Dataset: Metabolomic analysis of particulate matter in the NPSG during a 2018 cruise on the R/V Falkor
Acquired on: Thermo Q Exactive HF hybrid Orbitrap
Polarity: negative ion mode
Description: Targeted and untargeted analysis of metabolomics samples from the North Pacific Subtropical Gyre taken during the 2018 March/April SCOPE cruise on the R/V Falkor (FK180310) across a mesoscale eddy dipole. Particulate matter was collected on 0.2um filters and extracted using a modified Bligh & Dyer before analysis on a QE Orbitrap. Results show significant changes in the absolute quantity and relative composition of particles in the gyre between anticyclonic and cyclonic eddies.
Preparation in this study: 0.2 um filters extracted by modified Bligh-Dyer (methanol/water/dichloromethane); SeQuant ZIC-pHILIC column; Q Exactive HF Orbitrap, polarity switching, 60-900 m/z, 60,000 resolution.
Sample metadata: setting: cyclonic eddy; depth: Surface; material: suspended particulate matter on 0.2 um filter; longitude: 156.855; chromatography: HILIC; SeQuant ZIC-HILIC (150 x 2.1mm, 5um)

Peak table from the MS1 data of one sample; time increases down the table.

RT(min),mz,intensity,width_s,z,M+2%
20.36,363.895,1.8e5,10,-,-
20.37,238.913,1.8e5,25,-,-
20.37,94.003,1.5e5,15,-,-
20.37,185.082,1.5e5,12,-,-
20.39,246.942,2.1e5,21,-,-
20.40,227.409,3.2e5,4,-,-
20.40,81.014,2.0e5,13,-,-
20.40,482.871,1.9e5,12,-,-
20.40,538.332,1.8e5,10,-,-
20.41,443.853,4.7e5,6,-,-
20.41,284.906,2.6e5,11,-,-
20.43,96.959,2.6e5,13,-,-
20.43,101.060,2.4e5,29,-,-
20.43,76.990,2.4e5,5,-,-
20.43,99.044,2.0e5,6,-,-
20.43,524.869,1.7e5,9,-,-
20.43,162.921,1.2e5,9,-,-
20.44,526.845,4.1e5,7,-,-
20.44,325.904,1.9e5,8,-,-
20.44,199.955,1.7e5,11,-,-
20.44,728.262,1.6e5,7,-,-
20.44,76.969,1.6e5,8,-,-
20.46,185.976,2.6e5,31,-,-
20.46,897.706,2.2e5,6,-,-
20.47,496.337,5.4e5,24,-,-
20.47,633.796,3.5e5,9,-,-
20.49,60.869,6.1e5,5,-,-
20.50,60.957,3.1e5,81,-,-
20.50,708.768,1.9e5,26,-,-
20.50,747.748,1.3e5,5,-,-
20.52,272.901,2.3e5,27,-,-
20.52,288.887,1.9e5,15,-,-
20.52,101.023,1.9e5,12,-,-
20.53,108.019,6.8e5,11,-,-
20.53,121.040,6.5e5,10,-,-
20.53,149.046,6.1e5,15,-,-
20.53,125.035,6.0e5,9,-,-
20.53,110.035,5.9e5,14,-,-
20.53,470.838,4.9e5,44,-,-
20.53,98.024,4.8e5,17,-,-
20.53,189.078,3.5e5,14,-,-
20.53,69.008,3.3e5,6,-,-
20.53,173.046,3.2e5,18,-,-
20.53,140.046,2.9e5,10,-,-
20.53,67.029,2.8e5,9,-,-
20.53,593.809,2.5e5,20,-,-
20.53,201.077,2.2e5,10,-,-
20.53,76.003,2.1e5,6,-,-
20.53,96.056,2.0e5,19,-,-
20.53,143.107,2.0e5,9,-,-
20.53,152.046,2.0e5,12,-,-
20.53,190.073,2.0e5,6,-,-
20.53,61.998,1.9e5,5,-,-
20.53,96.969,1.5e5,9,-,-
20.55,250.940,3.1e5,68,-,-
20.55,676.110,1.7e5,9,-,-
20.55,61.008,1.6e5,11,-,-
20.56,138.940,4.3e5,13,-,-
20.56,227.408,3.1e5,6,-,-
20.56,246.904,2.9e5,50,-,-
20.56,699.774,2.6e5,12,-,-
20.56,708.268,2.1e5,9,-,-
20.56,211.953,1.5e5,7,-,-
20.58,137.035,3.6e5,17,-,-
20.58,114.935,2.9e5,69,-,-
20.58,166.061,2.5e5,6,-,-
20.58,146.035,2.5e5,12,-,-
20.58,146.071,2.2e5,14,-,-
20.58,293.920,2.1e5,5,-,-
20.59,61.017,2.3e5,16,-,-
20.59,274.926,2.0e5,24,-,-
20.61,207.953,1.5e5,7,-,-
20.62,496.837,4.2e5,6,-,-
20.62,651.783,3.5e5,45,-,-
20.62,629.780,3.2e5,18,-,-
20.62,177.946,2.0e5,14,-,-
20.62,94.029,2.0e5,8,-,-
20.62,216.089,2.0e5,7,-,-
20.62,692.782,1.9e5,7,-,-
20.64,694.768,3.8e5,27,-,-
20.64,545.819,3.7e5,12,-,-
20.64,757.746,2.5e5,11,-,-
20.64,196.935,1.8e5,9,-,-
20.64,886.723,1.7e5,9,-,-
20.65,74.993,7.1e5,19,-,-
20.65,138.941,5.7e5,22,-,-
20.65,60.870,5.0e5,12,-,-
20.65,354.892,3.7e5,51,-,-
20.67,90.009,5.1e5,8,-,-
20.67,402.373,2.6e5,19,-,-
20.67,89.013,2.5e5,5,-,-
20.67,622.795,2.2e5,10,-,-
20.68,118.040,7.0e5,11,-,-
20.68,121.051,6.9e5,11,-,-
20.68,633.796,5.4e5,7,-,-
20.68,674.771,5.0e5,6,-,-
20.68,171.960,4.8e5,43,-,-
20.68,116.958,4.4e5,48,-,-
20.68,119.024,4.2e5,12,-,-
20.68,160.051,3.8e5,13,-,-
20.68,187.062,2.8e5,37,-,-
20.68,139.975,2.7e5,49,-,-
20.68,681.753,2.3e5,11,-,-
20.68,514.819,2.1e5,13,-,-
20.70,182.931,5.3e5,25,-,-
20.70,897.705,2.4e5,7,-,-
20.70,372.878,2.4e5,17,-,-
20.70,482.871,2.0e5,16,-,-
20.70,284.906,1.9e5,11,-,-
20.71,434.843,5.4e5,71,-,-
20.71,61.001,4.8e5,7,-,-
20.71,602.803,4.2e5,28,-,-
20.71,622.296,3.7e5,8,-,-
20.71,704.766,3.4e5,4,-,-
20.71,116.024,2.5e5,13,-,-
20.71,297.923,2.2e5,25,-,-
20.71,139.993,1.9e5,7,-,-
20.73,503.824,6.5e5,22,-,-
20.73,549.319,4.6e5,33,-,-
20.73,523.819,4.6e5,27,-,-
20.73,123.970,4.2e5,25,-,-
20.73,288.896,3.5e5,29,-,-
20.73,458.830,3.0e5,35,-,-
20.73,124.971,3.0e5,80,-,-
20.73,284.898,3.0e5,49,-,-
20.73,206.911,2.6e5,18,-,-
20.73,337.905,2.4e5,9,-,-
20.73,69.008,1.8e5,7,-,-
20.74,780.740,5.4e5,27,-,-
20.74,516.333,5.1e5,33,-,-
20.74,708.268,2.9e5,13,-,-
20.74,606.784,2.8e5,27,-,-
20.74,61.036,2.5e5,4,-,-
20.74,800.729,2.4e5,8,-,-
20.74,208.953,1.7e5,10,-,-
20.74,524.869,1.5e5,7,-,-
20.75,199.955,2.2e5,11,-,-
20.75,432.370,2.0e5,5,-,-
20.78,140.965,5.9e5,15,-,-
20.78,689.442,4.0e5,10,-,-
20.78,61.017,3.9e5,7,-,-
20.78,420.879,3.3e5,27,-,-
20.78,719.097,2.5e5,7,-,-
20.78,830.051,2.2e5,5,-,-
20.78,794.730,2.2e5,16,-,-
20.78,363.895,2.0e5,15,-,-
20.78,392.855,2.0e5,19,-,-
20.78,101.023,1.7e5,7,-,-
20.81,418.841,3.1e5,38,-,-
20.81,668.763,3.1e5,67,-,-
20.81,439.856,2.5e5,26,-,-
20.81,667.286,2.0e5,11,-,-
20.81,134.972,1.9e5,16,-,-
20.81,565.828,1.7e5,16,-,-
20.83,60.869,5.8e5,4,-,-
20.83,576.801,4.3e5,36,-,-
20.83,694.267,2.2e5,15,-,-
20.83,524.807,2.0e5,11,-,-
20.84,621.791,5.9e5,13,-,-
20.84,167.960,5.3e5,30,-,-
20.84,203.986,4.6e5,83,-,-
20.84,486.855,3.3e5,42,-,-
20.84,91.021,2.9e5,31,-,-
20.84,312.893,2.0e5,25,-,-
20.84,81.014,1.9e5,6,-,-
20.86,356.375,3.4e5,12,-,-
20.86,99.019,2.6e5,8,-,-
20.86,481.888,1.5e5,6,-,-
20.87,688.765,5.5e5,10,-,-
20.87,648.119,3.9e5,16,-,-
20.87,82.974,2.4e5,52,-,-
20.87,297.923,2.2e5,7,-,-
20.87,614.302,1.9e5,7,-,-
20.89,609.790,7.0e5,11,2,-
20.89,500.825,6.6e5,36,-,-
20.89,273.925,2.7e5,47,-,-
20.89,727.251,2.6e5,10,-,-
20.89,767.750,2.6e5,11,-,-
20.89,704.107,2.4e5,10,-,-
20.89,630.834,2.4e5,7,-,-
20.89,449.861,2.3e5,6,-,-
20.89,61.010,1.6e5,11,-,-
20.90,469.859,2.0e5,7,-,-
20.90,524.868,1.8e5,11,-,-
20.90,164.977,1.7e5,11,-,-
20.92,270.929,6.5e5,75,-,-
20.92,312.876,3.1e5,40,-,-
20.92,622.796,2.3e5,7,-,-
20.93,137.035,3.4e5,7,-,-
20.93,147.067,3.3e5,21,-,-
20.93,754.418,3.2e5,8,-,-
20.93,186.078,3.0e5,20,-,-
20.93,789.739,2.8e5,4,-,-
20.93,237.932,2.8e5,43,-,-
20.93,314.917,2.6e5,24,-,-
20.93,160.051,2.3e5,13,-,-
20.93,814.235,2.0e5,8,-,-
20.93,293.920,1.7e5,11,-,-
20.95,124.982,6.0e5,43,-,-
20.95,758.785,4.2e5,9,-,-
20.95,822.756,3.5e5,6,-,-
20.95,225.968,3.3e5,32,-,-
20.95,569.314,3.2e5,40,2,-
20.95,340.909,3.1e5,10,-,-
20.95,286.891,3.0e5,7,-,-
20.95,618.810,2.2e5,12,-,-
20.96,556.806,5.3e5,26,-,-
20.96,349.884,3.3e5,17,-,-
20.96,190.073,3.3e5,19,-,-
20.96,576.822,2.9e5,23,-,-
20.96,202.073,2.8e5,20,-,-
20.96,246.898,2.6e5,10,-,-
20.96,878.709,2.6e5,16,-,-
20.96,146.071,2.5e5,7,-,-
20.96,568.304,2.4e5,12,-,-
20.96,489.854,1.9e5,5,-,-
20.98,710.117,4.5e5,15,-,-
20.98,768.738,4.2e5,27,-,-
20.98,61.017,2.7e5,19,-,-
20.98,591.815,2.6e5,7,-,-
20.98,353.896,2.4e5,11,-,-
20.98,80.916,1.8e5,9,-,-
20.99,480.853,7.0e5,59,-,-
20.99,284.408,2.5e5,9,-,-
20.99,251.421,2.4e5,16,-,-
20.99,157.122,1.9e5,8,-,-
21.00,146.035,3.5e5,6,-,-
21.00,172.062,3.1e5,12,-,-
21.00,359.892,2.8e5,24,-,-
21.00,81.014,2.1e5,7,-,-
21.00,139.050,2.0e5,10,-,-
21.00,81.990,2.0e5,16,-,-
21.00,173.046,2.0e5,12,-,-
21.02,190.943,5.6e5,58,-,-
21.02,177.078,2.6e5,23,-,-
21.03,727.757,5.6e5,14,-,-
21.03,164.046,2.8e5,20,-,-
21.03,123.019,2.5e5,7,-,-
21.03,803.070,2.3e5,5,-,-
21.03,144.056,2.2e5,15,-,-
21.05,602.305,6.3e5,52,-,-
21.05,335.398,2.8e5,7,-,-
21.05,61.010,2.3e5,5,-,-
21.05,156.942,2.1e5,20,-,-
21.05,101.034,1.7e5,8,-,-
21.06,369.386,3.0e5,26,-,-
21.06,486.855,2.9e5,10,-,-
21.06,568.304,2.5e5,7,-,-
21.06,363.895,2.1e5,16,-,-
21.08,97.040,4.8e5,7,-,-
21.08,149.046,4.2e5,8,-,-
21.08,69.008,3.1e5,11,-,-
21.08,96.008,2.9e5,11,-,-
21.08,94.029,2.4e5,6,-,-
21.08,810.730,2.3e5,7,-,-
21.08,150.030,2.3e5,5,-,-
21.08,116.024,2.2e5,7,-,-
21.08,774.750,2.1e5,8,-,-
21.09,641.283,2.7e5,10,-,-
21.09,211.953,1.9e5,11,-,-
21.11,845.727,3.7e5,41,-,-
21.11,695.464,3.6e5,8,-,-
21.11,114.935,2.8e5,28,-,-
21.12,71.982,6.0e5,4,-,-
21.12,641.825,5.5e5,19,-,-
21.12,715.755,4.3e5,11,-,-
21.12,626.127,3.6e5,8,-,-
21.12,286.891,3.1e5,10,-,-
21.12,177.946,2.6e5,19,-,-
21.12,710.451,2.5e5,11,-,-
21.12,114.019,1.4e5,11,-,-
21.14,60.869,6.8e5,23,-,-
21.14,708.270,4.3e5,15,2,-
21.14,538.333,3.6e5,4,-,-
21.14,739.429,3.0e5,6,-,-
21.15,724.775,6.6e5,6,-,-
21.15,832.714,5.1e5,7,-,-
21.15,630.834,4.0e5,29,-,-
21.15,246.942,3.4e5,27,-,-
21.15,760.088,2.8e5,17,-,-
21.15,99.005,2.7e5,36,-,-
21.15,164.977,1.9e5,5,-,-
21.15,272.901,1.7e5,4,-,-
21.17,792.743,5.1e5,16,-,-
21.17,688.765,5.1e5,6,-,-
21.17,767.749,4.8e5,17,-,-
21.17,732.429,4.6e5,26,-,-
21.17,759.408,4.6e5,22,-,-
21.17,750.761,3.8e5,16,-,-
21.17,527.830,2.0e5,7,-,-
21.17,516.353,1.7e5,8,-,-
21.18,277.925,6.7e5,45,-,-
21.18,297.923,2.9e5,28,-,-
21.18,185.971,2.4e5,65,-,-
21.18,180.926,2.3e5,15,-,-
21.20,641.781,3.8e5,15,-,-
21.20,61.027,3.5e5,85,-,-
21.20,486.855,3.4e5,21,-,-
21.20,629.803,2.9e5,25,-,-
21.20,340.909,2.9e5,9,-,-
21.20,688.136,2.4e5,11,-,-
21.20,257.930,2.3e5,89,-,-
21.20,253.927,2.2e5,13,-,-
21.21,699.774,6.1e5,26,-,-
21.21,110.035,3.1e5,6,-,-
21.21,788.091,3.1e5,8,-,-
21.21,588.841,2.0e5,5,-,-
21.21,591.316,1.9e5,9,-,-
21.23,432.370,3.6e5,28,-,-
21.23,273.925,2.4e5,8,-,-
21.23,101.060,2.3e5,11,-,-
21.23,61.036,2.2e5,5,-,-
21.24,402.372,4.9e5,24,-,-
21.24,123.016,1.7e5,9,-,-
21.25,376.907,4.6e5,41,-,-
21.25,420.878,4.5e5,39,-,-
21.25,739.428,3.9e5,4,-,-
21.25,376.371,3.5e5,29,-,-
21.25,576.802,3.4e5,15,-,-
21.25,808.061,2.9e5,18,-,-
21.25,314.917,2.6e5,10,-,-
21.25,304.902,2.5e5,25,-,-
21.25,60.974,2.4e5,16,-,-
21.27,580.814,6.8e5,23,-,-
21.27,730.786,5.4e5,21,-,-
21.27,683.816,5.0e5,7,-,-
21.27,710.117,4.9e5,16,-,-
21.27,754.752,4.7e5,19,-,-
21.27,704.108,3.8e5,20,-,-
21.27,750.263,3.4e5,26,-,-
21.27,717.291,2.8e5,10,-,-
21.27,87.044,2.1e5,11,-,-
21.28,686.778,7.2e5,35,-,-
21.28,599.834,6.4e5,19,-,-
21.28,752.760,5.3e5,13,-,-
21.28,622.318,4.9e5,23,-,-
21.28,789.780,4.3e5,38,-,-
21.28,504.860,4.1e5,19,-,-
21.28,187.955,3.2e5,11,-,-
21.28,692.782,2.9e5,36,-,-
21.28,722.770,2.5e5,4,-,-
21.28,611.326,2.3e5,15,-,-
21.28,524.869,1.9e5,20,-,-
21.28,101.034,1.8e5,10,-,-
21.30,825.228,7.0e5,17,-,-
21.30,822.754,4.7e5,30,-,-
21.30,227.408,4.0e5,6,-,-
21.30,805.738,3.5e5,19,-,-
21.30,790.074,3.4e5,26,-,-
21.30,825.396,3.3e5,19,-,-
21.30,376.882,2.3e5,11,-,-
21.30,73.028,2.2e5,7,-,-
21.30,895.367,1.9e5,6,-,-
21.30,387.879,1.8e5,6,-,-
21.31,527.330,5.4e5,17,2,-
21.31,845.226,4.8e5,31,-,-
21.31,800.771,4.7e5,23,-,-
21.31,817.397,3.8e5,36,-,-
21.31,112.985,3.3e5,39,-,-
21.31,60.957,2.6e5,8,-,-
21.31,81.014,2.3e5,22,-,-
21.31,830.048,1.7e5,5,-,-
21.33,409.855,4.3e5,15,-,-
21.33,886.726,4.1e5,16,-,-
21.33,335.398,3.0e5,8,-,-
21.33,355.920,3.0e5,17,-,-
21.33,803.405,2.4e5,7,3,-
21.34,381.880,7.2e5,54,-,-
21.34,702.792,7.0e5,18,-,-
21.34,60.967,5.4e5,14,-,-
21.34,794.730,4.9e5,14,-,-
21.34,545.819,4.5e5,13,-,-
21.34,745.436,3.1e5,7,-,-
21.34,273.954,3.0e5,21,-,-
21.34,747.089,3.0e5,7,-,-
21.34,489.853,2.9e5,17,-,-
21.34,695.309,2.4e5,12,-,-
21.34,618.810,2.4e5,13,-,-
21.34,703.127,2.4e5,7,-,-
21.34,458.859,2.3e5,14,-,-
21.34,449.861,2.2e5,20,-,-
21.34,717.787,1.8e5,9,-,-
21.34,865.373,1.7e5,8,-,-
21.34,185.975,1.5e5,9,-,-
21.36,897.706,6.2e5,26,-,-
21.36,508.835,5.9e5,30,-,-
21.36,855.725,5.9e5,7,-,-
21.36,811.763,5.8e5,19,-,-
21.36,754.418,5.2e5,21,-,-
21.36,852.713,5.0e5,42,-,-
21.36,833.742,4.9e5,34,-,-
21.36,315.402,4.9e5,47,-,-
21.36,768.084,4.6e5,14,-,-
21.36,795.408,4.4e5,11,-,-
21.36,694.768,4.3e5,7,-,-
21.36,825.060,3.7e5,12,-,-
21.36,697.442,3.7e5,8,-,-
21.36,838.393,3.2e5,15,-,-
21.36,830.736,3.0e5,12,-,-
21.36,349.390,3.0e5,17,-,-
